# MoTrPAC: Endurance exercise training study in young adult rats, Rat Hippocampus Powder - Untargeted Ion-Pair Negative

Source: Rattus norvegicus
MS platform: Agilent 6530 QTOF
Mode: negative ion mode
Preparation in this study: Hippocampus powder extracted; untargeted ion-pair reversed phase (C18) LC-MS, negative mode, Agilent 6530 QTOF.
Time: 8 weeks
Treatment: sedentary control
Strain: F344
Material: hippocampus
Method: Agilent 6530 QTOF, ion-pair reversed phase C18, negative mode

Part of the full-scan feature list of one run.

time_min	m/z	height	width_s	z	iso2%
13.52	646.024	1.3e3	10	-	-
13.52	772.052	1.3e3	15	-	-
13.52	662.038	1.2e3	8	-	-
13.52	792.059	1.2e3	8	-	-
13.52	975.067	9.8e2	27	-	-
13.52	973.061	9.5e2	9	-	-
13.53	665.034	2.5e3	35	1	-
13.53	868.064	2.4e3	49	-	-
13.53	789.046	2.4e3	35	-	-
13.53	811.051	2.4e3	30	-	-
13.53	815.050	2.4e3	44	-	-
13.53	835.049	2.3e3	46	-	-
13.53	869.059	2.2e3	28	-	-
13.53	723.034	2.1e3	25	-	-
13.53	753.051	2.1e3	17	-	-
13.53	833.049	2.0e3	34	-	-
13.53	881.063	1.9e3	25	1	-
13.53	689.039	1.8e3	26	-	-
13.53	619.027	1.7e3	27	-	-
13.53	913.057	1.7e3	19	1	81
13.53	865.059	1.6e3	10	-	-
13.53	569.023	1.5e3	20	-	-
13.53	758.054	1.4e3	17	-	-
13.53	603.021	1.4e3	14	-	-
13.53	716.045	1.4e3	34	-	-
13.53	905.059	1.3e3	49	-	-
13.53	935.057	1.3e3	8	-	-
13.53	732.052	1.3e3	14	-	-
13.53	874.061	1.2e3	22	-	-
13.53	810.049	1.2e3	20	-	-
13.53	798.062	1.2e3	10	-	-
13.53	900.058	1.2e3	8	-	-
13.53	674.041	1.1e3	15	-	-
13.53	670.046	1.1e3	11	-	-
13.53	848.064	1.1e3	8	-	-
13.55	777.043	2.4e3	37	-	-
13.55	747.037	2.3e3	35	-	-
13.55	737.044	2.3e3	33	1	85
13.55	831.052	2.1e3	21	-	-
13.55	813.052	2.0e3	31	-	-
13.55	316.921	2.0e3	11	-	-
13.55	889.059	1.9e3	37	-	-
13.55	766.046	1.8e3	25	-	-
13.55	661.030	1.7e3	28	-	-
13.55	891.057	1.6e3	26	-	-
13.55	877.050	1.5e3	6	-	-
13.55	909.053	1.4e3	31	1	-
13.55	706.045	1.4e3	17	-	-
13.55	724.049	1.3e3	20	-	-
13.55	963.067	1.2e3	14	-	-
13.55	947.066	1.2e3	21	-	-
13.55	957.053	1.2e3	11	-	-
13.55	638.032	1.1e3	12	-	-
13.55	939.042	1.0e3	15	-	-
13.55	977.040	9.8e2	4	-	-
13.57	733.033	2.4e3	9	-	-
13.57	685.030	1.9e3	28	-	-
13.57	855.058	1.8e3	23	-	-
13.57	722.039	1.5e3	24	-	-
13.57	726.042	1.2e3	9	-	-
13.57	700.037	1.0e3	6	-	-
13.57	646.031	9.9e2	11	-	-
13.57	985.050	9.2e2	14	-	-
13.58	447.135	2.8e3	9	-	-
13.58	751.041	2.0e3	25	-	-
13.58	625.031	1.9e3	18	-	-
13.58	649.029	1.8e3	26	-	-
13.58	903.065	1.5e3	18	-	-
13.58	915.073	1.5e3	13	1	-
13.58	917.054	1.4e3	18	1	-
13.58	748.054	1.3e3	27	-	-
13.58	609.029	1.3e3	9	-	-
13.58	933.064	1.2e3	32	-	-
13.58	589.025	1.2e3	12	-	-
13.58	720.038	1.2e3	12	-	-
13.58	573.026	1.0e3	15	-	-
13.58	664.031	9.5e2	12	-	-
13.60	785.050	2.5e3	52	-	-
13.60	791.043	2.5e3	47	-	-
13.60	867.063	2.2e3	23	-	-
13.60	741.048	2.2e3	8	-	-
13.60	823.051	2.1e3	26	-	-
13.60	801.048	2.1e3	23	1	-
13.60	705.035	2.0e3	14	-	-
13.60	887.053	1.6e3	26	-	-
13.60	834.057	1.6e3	15	-	-
13.60	901.057	1.5e3	16	-	-
13.60	788.058	1.5e3	20	-	-
13.60	617.027	1.4e3	13	-	-
13.60	878.069	1.4e3	10	-	-
13.60	850.071	1.3e3	13	-	-
13.60	985.003	1.2e3	8	-	-
13.60	596.000	1.2e3	11	-	-
13.60	551.028	1.1e3	20	-	-
13.60	929.080	1.1e3	5	-	-
13.60	634.040	9.3e2	22	-	-
13.62	755.046	2.2e3	50	1	-
13.62	873.051	2.1e3	31	-	-
13.62	693.033	2.0e3	36	-	-
13.62	863.054	1.7e3	44	-	-
13.62	879.056	1.6e3	50	-	-
13.62	887.064	1.5e3	30	-	-
13.62	953.055	1.3e3	8	-	-
13.63	809.045	2.8e3	35	-	-
13.63	771.049	2.3e3	32	-	-
13.63	709.039	2.3e3	38	-	-
13.63	847.054	2.2e3	38	-	-
13.63	839.055	2.1e3	35	1	-
13.63	829.054	1.9e3	33	-	-
13.63	744.045	1.6e3	14	-	-
13.63	712.053	1.6e3	8	-	-
13.63	778.050	1.5e3	18	-	-
13.63	912.072	1.5e3	36	-	-
13.63	730.037	1.4e3	5	-	-
13.63	856.056	1.4e3	39	-	-
13.63	925.077	1.2e3	8	-	-
13.65	448.173	3.6e3	7	1	-
13.65	741.035	2.4e3	20	-	-
13.65	779.045	2.4e3	40	1	-
13.65	819.046	2.2e3	22	-	-
13.65	793.048	2.2e3	39	-	-
13.65	837.050	2.1e3	41	-	-
13.65	785.041	2.0e3	15	-	-
13.65	818.056	1.7e3	34	-	-
13.65	681.025	1.7e3	18	-	-
13.65	716.035	1.5e3	25	-	-
13.65	800.049	1.4e3	22	-	-
13.65	772.040	1.3e3	5	-	-
13.65	891.063	1.3e3	18	-	-
13.65	676.043	1.2e3	9	-	-
13.65	850.052	1.1e3	12	-	-
13.65	961.057	1.0e3	22	-	-
13.65	935.065	9.1e2	10	-	-
13.66	359.184	2.8e3	7	-	-
13.66	795.041	2.5e3	46	1	-
13.66	843.060	2.1e3	8	1	-
13.66	817.048	1.9e3	43	-	-
13.66	725.041	1.9e3	18	-	-
13.66	703.033	1.8e3	35	-	-
13.66	871.053	1.7e3	18	-	-
13.66	812.047	1.6e3	24	-	-
13.66	893.064	1.5e3	13	1	-
13.66	810.060	1.5e3	16	-	-
13.66	722.048	1.4e3	9	-	-
13.66	901.072	1.4e3	7	-	-
13.66	917.064	1.4e3	21	-	-
13.66	754.036	1.2e3	12	-	-
13.66	680.046	1.2e3	9	-	-
13.66	890.071	1.2e3	22	-	-
13.66	900.069	1.1e3	14	-	-
13.66	912.057	9.8e2	8	-	-
13.66	706.040	9.2e2	25	-	-
13.66	650.027	9.2e2	30	-	-
13.66	934.073	9.2e2	16	-	-
13.68	362.158	3.7e3	8	-	-
13.68	773.046	2.7e3	46	-	-
13.68	735.038	2.6e3	22	-	-
13.68	277.181	2.6e3	9	-	-
13.68	765.041	2.5e3	43	-	-
13.68	775.043	2.4e3	17	-	-
13.68	733.041	2.4e3	48	-	-
13.68	821.052	2.2e3	37	1	87
13.68	727.034	2.2e3	23	-	-
13.68	841.045	1.9e3	19	1	-
13.68	683.021	1.9e3	21	-	-
13.68	767.054	1.8e3	10	-	-
13.68	633.024	1.8e3	15	-	-
13.68	645.026	1.7e3	30	-	-
13.68	740.045	1.5e3	20	-	-
13.68	430.292	1.4e3	7	-	-
13.68	862.065	1.4e3	11	-	-
13.68	684.046	1.4e3	11	-	-
13.68	700.046	1.4e3	8	-	-
13.68	816.042	1.4e3	17	-	-
13.68	858.054	1.4e3	28	-	-
13.68	1122.999	1.3e3	38	-	-
13.68	750.047	1.3e3	22	-	-
13.68	587.010	1.2e3	5	-	-
13.68	888.063	1.2e3	21	-	-
13.68	1039.027	1.2e3	11	-	-
13.70	759.038	2.5e3	22	-	-
13.70	825.050	2.2e3	33	-	-
13.70	851.054	2.0e3	40	-	-
13.70	701.032	2.0e3	19	-	-
13.70	763.034	1.9e3	23	1	-
13.70	713.033	1.8e3	26	-	-
13.70	831.054	1.8e3	15	1	-
13.70	657.031	1.7e3	14	-	-
13.70	752.049	1.7e3	25	-	-
13.70	679.023	1.7e3	17	-	-
13.70	982.022	1.6e3	18	-	-
13.70	907.071	1.6e3	28	1	-
13.70	762.046	1.6e3	18	-	-
13.70	877.062	1.5e3	20	-	-
13.70	768.058	1.5e3	26	-	-
13.70	866.065	1.4e3	26	-	-
13.70	790.049	1.3e3	38	-	-
13.70	929.066	1.3e3	4	-	-
13.70	682.050	1.1e3	11	-	-
13.70	454.247	9.2e2	7	-	-
13.70	628.042	9.1e2	22	-	-
13.71	745.035	2.7e3	28	-	-
13.71	757.041	2.5e3	39	-	-
13.71	715.036	2.5e3	49	-	-
13.71	769.048	2.4e3	34	-	-
13.71	719.033	2.1e3	25	-	-
13.71	689.030	1.9e3	24	-	-
13.71	639.019	1.7e3	6	-	-
13.71	784.054	1.5e3	25	-	-
13.71	742.043	1.5e3	32	-	-
13.71	830.060	1.5e3	7	-	-
13.71	678.034	1.5e3	27	-	-
13.71	631.023	1.4e3	32	-	-
13.71	911.060	1.4e3	16	-	-
13.71	736.054	1.3e3	13	-	-
13.71	919.057	1.3e3	18	-	-
13.71	870.064	1.3e3	32	-	-
13.71	658.048	1.2e3	7	-	-
13.71	884.057	1.2e3	14	-	-
13.71	569.019	1.1e3	6	-	-
13.71	656.042	9.2e2	11	-	-
13.73	537.343	4.8e3	8	1	-
13.73	669.025	2.1e3	15	1	-
13.73	710.043	1.9e3	20	-	-
13.73	699.022	1.7e3	30	-	-
13.73	774.047	1.7e3	29	-	-
13.73	845.046	1.5e3	10	-	-
13.73	828.049	1.4e3	31	-	-
13.73	630.029	1.3e3	11	-	-
13.73	648.023	1.3e3	5	-	-
13.73	926.079	1.1e3	26	-	-
13.73	946.079	9.2e2	12	-	-
13.75	757.524	3.3e3	7	1	-
13.75	801.037	2.1e3	8	-	-
13.75	739.036	2.1e3	20	-	-
13.75	955.975	1.9e3	13	-	-
13.75	755.037	1.8e3	10	-	-
13.75	695.027	1.6e3	11	-	-
13.75	814.048	1.6e3	14	-	-
13.75	712.043	1.4e3	10	-	-
13.75	661.021	1.4e3	17	-	-
13.75	884.066	1.3e3	14	-	-
13.75	690.042	1.3e3	10	-	-
13.75	627.022	1.3e3	13	-	-
13.75	698.044	1.2e3	14	-	-
13.75	387.023	1.2e3	12	-	-
13.75	967.059	1.2e3	11	-	-
13.75	906.061	1.1e3	26	-	-
13.75	643.017	1.1e3	17	-	-
13.75	951.073	9.7e2	15	-	-
13.76	141.017	4.5e3	7	-	-
13.76	995.657	2.4e3	4	-	-
13.76	803.047	2.4e3	34	-	-
13.76	1040.041	2.4e3	53	-	-
13.76	817.058	2.0e3	15	-	-
13.76	782.481	2.0e3	6	-	-
13.76	1033.989	1.8e3	36	-	-
13.76	770.051	1.8e3	35	-	-
13.76	834.051	1.7e3	31	-	-
13.76	806.058	1.6e3	24	-	-
13.76	774.059	1.5e3	16	-	-
13.76	808.048	1.5e3	17	-	-
13.76	835.567	1.5e3	9	-	-
13.76	760.038	1.5e3	53	-	-
13.76	792.050	1.4e3	20	-	-
13.76	842.065	1.3e3	8	-	-
13.76	718.041	1.3e3	23	-	-
13.76	782.048	1.3e3	18	-	-
13.76	772.052	1.3e3	11	-	-
13.76	896.083	1.2e3	17	-	-
13.76	832.593	1.1e3	5	-	-
13.76	703.365	1.0e3	4	-	-
13.76	605.018	9.7e2	8	-	-
13.76	930.061	9.4e2	13	-	-
13.78	525.342	3.7e3	6	1	-
13.78	804.528	2.2e3	5	-	-
13.78	796.495	2.2e3	7	1	-
13.78	731.034	2.1e3	14	-	-
13.78	717.032	1.8e3	16	-	-
13.78	758.046	1.8e3	6	-	-
13.78	725.026	1.8e3	15	-	-
13.78	820.059	1.7e3	17	-	-
13.78	63.994	1.4e3	28	-	-
13.78	746.035	1.4e3	16	-	-
13.78	635.017	1.4e3	18	-	-
13.78	865.064	1.3e3	17	-	-
13.78	822.061	1.3e3	13	-	-
13.78	653.026	1.3e3	13	-	-
13.78	897.047	1.3e3	19	-	-
13.78	793.524	1.1e3	6	-	-
13.78	937.068	9.9e2	10	-	-
13.78	940.033	9.4e2	6	-	-
13.78	949.069	9.2e2	8	-	-
13.80	872.064	1.6e3	34	-	-
13.80	853.053	1.6e3	9	-	-
13.80	667.018	1.5e3	15	-	-
13.80	671.017	1.4e3	8	-	-
13.80	744.039	1.3e3	12	-	-
13.80	636.011	1.3e3	7	-	-
13.80	567.389	1.3e3	7	-	-
13.80	846.071	1.2e3	13	-	-
13.80	677.023	1.2e3	26	-	-
13.80	880.062	1.2e3	40	-	-
13.80	790.057	1.2e3	8	-	-
13.80	918.073	1.1e3	16	-	-
13.80	651.016	1.1e3	14	-	-
13.80	963.061	1.0e3	9	-	-
13.80	937.051	9.7e2	9	-	-
13.81	231.944	1.9e3	32	-	-
13.81	824.054	1.6e3	28	-	-
13.81	875.051	1.3e3	12	-	-
13.81	814.062	1.3e3	11	-	-
13.81	738.055	1.2e3	7	-	-
13.81	754.050	1.2e3	18	-	-
13.81	748.040	1.2e3	14	-	-
13.81	688.038	1.2e3	14	-	-
13.81	696.036	9.8e2	7	-	-
13.81	954.075	9.3e2	12	-	-
13.81	970.074	9.1e2	29	-	-
13.83	401.898	2.8e3	44	-	-
13.83	237.117	2.5e3	6	-	-
13.83	848.062	1.5e3	14	-	-
13.83	888.074	1.3e3	12	-	-
13.83	902.070	1.0e3	10	-	-
13.83	680.018	1.0e3	8	-	-
13.83	934.070	9.4e2	15	-	-
13.83	732.057	9.4e2	7	-	-
13.85	472.003	1.6e3	50	-	-
13.85	705.024	1.5e3	8	-	-
13.85	794.053	1.5e3	33	-	-
13.85	836.055	1.4e3	24	-	-
13.85	849.067	1.4e3	8	-	-
13.85	768.048	1.2e3	14	-	-
13.86	852.058	1.6e3	27	-	-
13.86	838.052	1.6e3	19	-	-
13.86	514.362	1.5e3	5	-	-
13.86	854.062	1.5e3	23	-	-
13.86	811.043	1.4e3	13	-	-
13.86	662.020	1.3e3	6	-	-
13.86	858.067	1.1e3	6	-	-
13.88	798.051	1.7e3	30	-	-
13.88	864.068	1.6e3	14	-	-
13.88	707.037	1.4e3	10	-	-
13.88	728.039	1.4e3	22	-	-
13.88	710.047	1.4e3	9	-	-
13.88	736.042	1.3e3	13	-	-
13.88	833.049	1.3e3	11	-	-
13.88	716.050	1.3e3	9	-	-
13.88	847.058	1.3e3	8	-	-
13.88	740.033	1.3e3	9	-	-
13.88	916.075	1.2e3	8	-	-
13.88	633.030	1.2e3	11	-	-
13.88	810.044	1.1e3	12	-	-
13.88	857.058	1.1e3	9	-	-
13.88	878.060	1.1e3	38	-	-
13.88	631.026	9.6e2	8	-	-
13.90	911.763	3.7e3	63	-	-
13.90	996.741	3.6e3	65	-	-
13.90	1081.718	3.3e3	26	-	-
13.90	709.029	1.8e3	9	-	-
13.90	786.063	1.4e3	8	-	-
13.90	762.043	1.4e3	6	-	-
13.90	426.262	1.4e3	6	-	-
13.90	665.010	1.3e3	8	-	-
13.90	840.060	1.3e3	23	-	-
13.90	880.074	1.2e3	6	-	-
13.90	894.074	1.2e3	10	-	-
13.90	876.087	1.1e3	5	-	-
13.90	708.039	1.1e3	9	-	-
13.90	778.054	1.1e3	8	-	-
13.90	473.218	1.1e3	21	-	-
13.90	862.078	1.1e3	13	-	-
13.90	1153.060	9.9e2	10	-	-
13.90	993.050	9.5e2	4	-	-
13.91	367.212	3.6e3	7	-	-
13.91	656.831	3.3e3	51	-	-
13.91	822.050	1.6e3	10	-	-
13.91	819.058	1.5e3	9	-	-
13.91	838.061	1.5e3	14	-	-
13.91	687.013	1.2e3	13	-	-
13.91	755.036	1.2e3	12	-	-
13.91	756.054	1.2e3	9	-	-
13.91	792.038	1.2e3	8	-	-
13.91	738.042	1.2e3	4	-	-
13.91	853.059	1.0e3	6	-	-
13.91	1127.038	1.0e3	7	-	-
13.91	900.070	9.2e2	8	-	-
13.93	571.853	3.1e3	34	-	-
13.93	743.028	1.5e3	10	-	-
13.93	821.037	1.5e3	10	-	-
13.93	747.038	1.5e3	9	-	-
13.93	691.023	1.4e3	10	-	-
13.93	733.030	1.4e3	10	1	-
13.93	669.015	1.2e3	10	-	-
13.93	905.043	1.1e3	15	-	-
13.93	881.054	1.0e3	6	-	-
13.93	898.055	9.3e2	22	-	-
13.95	362.255	4.6e3	5	-	-
13.95	472.256	1.7e3	18	-	-
13.95	699.012	1.4e3	8	-	-
